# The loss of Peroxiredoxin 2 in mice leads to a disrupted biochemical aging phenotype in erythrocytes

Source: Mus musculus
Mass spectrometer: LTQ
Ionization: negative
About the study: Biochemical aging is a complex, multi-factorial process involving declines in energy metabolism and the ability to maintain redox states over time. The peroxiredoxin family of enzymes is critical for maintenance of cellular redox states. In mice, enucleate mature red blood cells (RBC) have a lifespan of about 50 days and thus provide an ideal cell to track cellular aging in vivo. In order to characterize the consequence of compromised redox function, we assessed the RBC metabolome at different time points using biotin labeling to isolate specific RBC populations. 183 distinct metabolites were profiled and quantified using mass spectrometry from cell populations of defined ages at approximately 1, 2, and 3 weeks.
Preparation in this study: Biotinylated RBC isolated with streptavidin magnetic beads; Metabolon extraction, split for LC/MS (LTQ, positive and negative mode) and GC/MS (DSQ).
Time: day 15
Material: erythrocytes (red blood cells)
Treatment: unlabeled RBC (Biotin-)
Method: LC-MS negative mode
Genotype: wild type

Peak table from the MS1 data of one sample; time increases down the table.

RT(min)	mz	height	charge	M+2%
6.08	268.4	4.2e3	-	-
6.08	390.9	3.7e3	-	-
6.08	534.8	2.9e3	-	-
6.09	722.7	1.3e4	-	-
6.09	396.3	8.2e3	-	-
6.09	265.3	6.4e3	-	-
6.09	888.8	6.0e3	-	-
6.09	393.3	3.8e3	-	-
6.09	736.3	2.8e3	-	-
6.09	336.4	2.4e3	-	-
6.10	359.3	1.2e4	-	-
6.10	473.4	9.4e3	-	-
6.10	720.8	8.8e3	-	-
6.10	479.3	7.5e3	-	-
6.10	690.6	7.5e3	-	-
6.10	449.5	5.0e3	-	-
6.10	440.7	4.9e3	-	-
6.10	850.3	4.3e3	1	-
6.10	907.9	4.3e3	-	-
6.10	772.8	4.0e3	-	-
6.10	490.8	3.9e3	-	-
6.10	901.5	3.5e3	-	-
6.10	708.0	3.5e3	-	-
6.10	681.4	3.1e3	-	-
6.10	494.2	3.0e3	-	-
6.10	396.9	1.1e4	-	-
6.10	357.9	4.7e3	-	-
6.10	402.2	4.4e3	-	-
6.10	565.6	3.0e3	-	-
6.11	776.7	8.6e3	-	-
6.11	177.2	8.0e3	-	-
6.11	363.2	8.0e3	-	-
6.11	348.4	7.7e3	-	-
6.11	716.7	7.1e3	-	-
6.11	819.2	5.2e3	-	-
6.11	855.5	5.1e3	1	-
6.11	442.2	4.5e3	-	-
6.11	552.7	4.0e3	-	-
6.11	890.3	3.4e3	-	-
6.11	598.5	3.0e3	-	-
6.11	603.0	2.7e3	-	-
6.12	761.7	1.5e4	-	-
6.12	148.1	1.3e4	-	-
6.12	766.5	1.2e4	-	-
6.12	381.4	1.1e4	-	-
6.12	866.0	8.6e3	-	-
6.12	693.8	8.5e3	-	-
6.12	372.0	7.9e3	-	-
6.12	341.3	7.7e3	-	-
6.12	442.7	7.1e3	-	-
6.12	644.7	6.1e3	-	-
6.12	286.5	6.0e3	-	-
6.12	384.9	5.2e3	-	-
6.12	401.5	4.4e3	-	-
6.12	864.4	3.9e3	-	-
6.12	819.8	3.6e3	-	-
6.12	308.4	2.9e3	-	-
6.12	127.2	1.4e4	-	-
6.12	413.0	1.0e4	-	-
6.12	880.5	9.2e3	-	-
6.12	886.9	8.5e3	-	-
6.12	443.1	6.8e3	-	-
6.12	732.6	5.6e3	-	-
6.12	386.1	3.7e3	-	-
6.12	292.3	3.7e3	-	-
6.12	695.7	3.7e3	-	-
6.12	470.1	3.4e3	-	-
6.13	147.1	1.5e4	-	-
6.13	719.6	1.3e4	-	-
6.13	264.3	1.1e4	-	-
6.13	231.2	9.4e3	-	-
6.13	441.4	7.6e3	-	-
6.13	677.6	6.6e3	-	-
6.13	665.0	6.3e3	-	-
6.13	366.5	5.8e3	-	-
6.13	371.4	5.7e3	-	-
6.13	474.4	5.4e3	-	-
6.13	272.3	5.3e3	-	-
6.13	785.5	5.2e3	-	-
6.13	240.2	4.7e3	-	-
6.13	263.1	4.4e3	-	-
6.13	216.3	4.2e3	-	-
6.13	432.4	4.1e3	-	-
6.13	378.4	3.3e3	-	-
6.13	492.8	1.8e3	-	-
6.14	475.5	8.9e3	-	-
6.14	374.8	5.8e3	-	-
6.14	291.3	5.3e3	-	-
6.14	849.6	5.2e3	-	-
6.14	429.4	4.9e3	-	-
6.14	676.8	4.9e3	-	-
6.14	430.3	4.4e3	-	-
6.14	426.4	4.3e3	-	-
6.14	829.8	2.7e3	-	-
6.14	555.7	2.5e3	-	-
6.14	120.2	1.4e4	-	-
6.14	881.4	8.8e3	1	-
6.14	689.3	7.8e3	-	-
6.14	635.7	7.5e3	-	-
6.14	638.6	6.9e3	-	-
6.14	476.6	6.2e3	-	-
6.14	386.7	5.4e3	-	-
6.14	505.0	5.0e3	-	-
6.14	342.7	4.3e3	-	-
6.14	416.4	4.2e3	-	-
6.14	503.9	3.9e3	-	-
6.14	394.2	3.8e3	-	-
6.14	513.2	2.7e3	-	-
6.15	883.5	1.3e4	-	-
6.15	881.1	1.0e4	-	-
6.15	328.5	9.7e3	-	-
6.15	645.8	9.2e3	-	-
6.15	398.6	9.1e3	-	-
6.15	419.6	7.9e3	-	-
6.15	809.3	7.3e3	-	-
6.15	338.4	6.5e3	-	-
6.15	636.8	6.2e3	-	-
6.15	360.4	5.4e3	-	-
6.15	679.4	4.6e3	-	-
6.15	383.4	4.0e3	-	-
6.15	390.2	3.3e3	-	-
6.15	675.5	2.9e3	-	-
6.16	866.3	8.2e3	-	-
6.16	868.5	7.7e3	-	-
6.16	720.7	7.3e3	-	-
6.16	869.9	7.3e3	-	-
6.16	843.6	6.9e3	-	-
6.16	388.3	5.5e3	-	-
6.17	225.2	8.1e3	-	-
6.17	692.5	7.9e3	-	-
6.17	708.3	6.1e3	-	-
6.17	310.3	5.1e3	-	-
6.17	775.7	4.1e3	-	-
6.17	694.4	3.9e3	-	-
6.17	289.4	2.9e3	-	-
6.17	290.2	2.3e3	-	-
6.17	804.7	1.0e4	-	-
6.17	359.5	8.8e3	-	-
6.17	709.5	7.1e3	-	-
6.17	239.2	6.9e3	-	-
6.17	192.2	5.6e3	-	-
6.17	480.4	5.6e3	-	-
6.17	594.9	5.2e3	-	-
6.17	370.5	5.2e3	-	-
6.17	549.2	4.3e3	-	-
6.17	606.7	4.1e3	-	-
6.17	553.6	4.0e3	-	-
6.17	563.7	3.5e3	-	-
6.17	771.5	3.2e3	-	-
6.17	681.7	3.0e3	-	-
6.18	650.7	1.4e4	-	-
6.18	664.7	6.7e3	-	-
6.18	810.3	5.7e3	-	-
6.18	639.7	5.4e3	-	-
6.18	262.3	5.0e3	-	-
6.18	707.6	4.8e3	-	-
6.18	463.4	4.6e3	-	-
6.18	842.4	4.4e3	-	-
6.18	443.3	4.2e3	-	-
6.18	705.6	4.0e3	-	-
6.18	687.4	3.3e3	-	-
6.18	702.8	3.2e3	-	-
6.18	181.1	1.2e4	-	-
6.18	374.1	1.1e4	-	-
6.18	661.7	9.5e3	-	-
6.18	384.4	6.3e3	-	-
6.18	431.3	6.3e3	-	-
6.18	796.7	4.9e3	-	-
6.18	385.4	4.5e3	-	-
6.18	597.9	3.8e3	-	-
6.18	336.3	3.7e3	-	-
6.18	522.7	3.3e3	-	-
6.19	805.4	1.3e4	-	-
6.19	330.6	1.3e4	-	-
6.19	329.5	1.1e4	-	-
6.19	100.2	9.7e3	-	-
6.19	750.5	9.3e3	-	-
6.19	393.1	6.7e3	-	-
6.19	204.1	5.8e3	-	-
6.19	592.6	4.8e3	-	-
6.19	707.2	4.7e3	-	-
6.19	532.7	1.6e3	-	-
6.20	644.8	6.2e3	-	-
6.20	428.3	4.9e3	-	-
6.20	382.5	4.9e3	-	-
6.20	248.3	4.2e3	-	-
6.20	593.7	4.0e3	-	-
6.20	692.8	3.8e3	-	-
6.20	680.3	3.8e3	-	-
6.20	437.2	3.6e3	-	-
6.20	702.2	2.5e3	-	-
6.21	871.2	1.5e4	-	-
6.21	152.2	1.4e4	-	-
6.21	794.3	9.2e3	-	-
6.21	358.8	7.5e3	-	-
6.21	474.7	6.6e3	-	-
6.21	552.6	6.4e3	-	-
6.21	142.2	5.8e3	-	-
6.21	708.4	5.7e3	-	-
6.21	689.7	5.6e3	-	-
